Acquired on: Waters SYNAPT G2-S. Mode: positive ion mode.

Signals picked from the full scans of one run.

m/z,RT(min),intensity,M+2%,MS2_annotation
100.957,8.26,2.1e3,-,
271.189,8.32,3.3e3,-,
402.357,8.32,2.2e3,-,
325.273,8.46,2.6e3,-,
360.362,8.59,5.1e3,-,
365.136,8.65,8.6e4,-,
381.109,8.65,6.8e3,-,
335.220,8.65,4.2e3,-,
335.125,8.73,1.3e5,-,
351.099,8.73,4.1e4,-,
496.339,8.73,3.7e3,-,
149.024,8.73,2.8e3,-,
313.234,8.73,2.3e3,-,
522.354,8.79,1.3e4,-,LPC 18:1; C26H52NO7P [M+H]+
301.141,8.85,2.5e4,-,
507.298,8.93,4.3e3,-,
771.483,8.99,6.4e3,-,
507.327,9.07,4.8e3,-,
283.224,9.07,4.3e3,-,
327.250,9.07,3.9e3,-,
313.214,9.07,3.5e3,-,
463.301,9.07,3.4e3,-,
350.266,9.12,9.2e3,-,
375.250,9.12,5.6e3,-,
419.276,9.12,5.3e3,-,
331.224,9.12,4.7e3,-,
282.279,9.12,3.6e3,-,
309.203,9.20,3.1e3,-,
297.240,9.26,1.5e4,-,
228.232,9.26,2.4e3,-,
561.395,9.32,1.9e4,-,
341.265,9.32,7.4e3,-,
517.369,9.32,6.4e3,-,
104.107,9.32,2.1e3,-,
385.292,9.40,3.3e3,-,
429.318,9.40,2.5e3,-,
443.333,9.46,2.2e3,-,
311.255,9.54,4.9e4,-,
327.229,9.54,3.4e3,-,
373.231,9.54,2.9e3,-,
371.254,9.54,2.2e3,-,
355.282,9.60,1.7e4,-,
256.263,9.60,1.7e4,-,
337.235,9.60,1.0e4,-,
282.279,9.68,7.3e3,-,
399.307,9.68,3.7e3,-,
170.097,9.74,6.7e3,-,C12H12N+
325.271,9.79,1.9e4,-,
369.297,9.87,4.4e3,-,
184.889,9.87,3.0e3,-,
550.627,9.93,2.0e4,-,
501.375,9.93,1.1e4,-,
457.348,9.93,6.0e3,-,
311.126,9.93,5.0e3,-,
413.322,9.93,4.5e3,-,
229.141,10.01,6.7e3,-,
301.075,10.07,2.4e3,-,
261.110,10.07,2.2e3,-,
471.364,10.26,3.4e3,-,
427.338,10.26,3.1e3,-,
524.357,10.54,2.3e3,-,
413.265,10.62,2.5e4,-,
429.239,10.62,1.6e4,-,
393.297,10.67,7.4e3,-,
409.271,10.67,2.2e3,-,
173.079,10.73,7.1e3,-,
553.380,10.73,2.3e3,-,
317.120,11.08,2.2e3,-,
441.297,11.14,3.4e3,-,
457.271,11.14,2.7e3,-,
509.324,11.41,2.7e3,-,
684.200,11.74,4.2e3,45,
610.183,11.80,1.1e4,38,
705.132,11.80,2.5e3,46,
215.126,12.01,3.4e3,-,
125.083,12.21,2.5e3,-,
217.105,12.48,6.0e3,-,
124.087,12.87,9.6e3,-,
273.167,12.94,3.0e3,-,
557.093,13.20,7.2e3,-,
102.128,13.20,3.6e3,-,
128.144,13.20,3.5e3,-,
230.141,13.28,4.7e3,-,
103.956,13.28,4.2e3,-,
232.897,13.28,2.1e3,-,
194.118,13.34,3.7e3,-,
140.069,13.34,2.8e3,-,
184.885,13.47,2.3e3,-,
131.930,13.53,9.9e3,-,
133.929,13.53,4.9e3,-,
113.964,13.75,2.0e4,-,
141.959,13.75,3.9e3,-,
114.972,13.75,2.5e3,-,
137.988,13.88,1.5e4,-,
117.935,13.88,3.0e3,-,
158.962,13.94,3.2e3,-,
142.967,14.00,3.1e3,-,
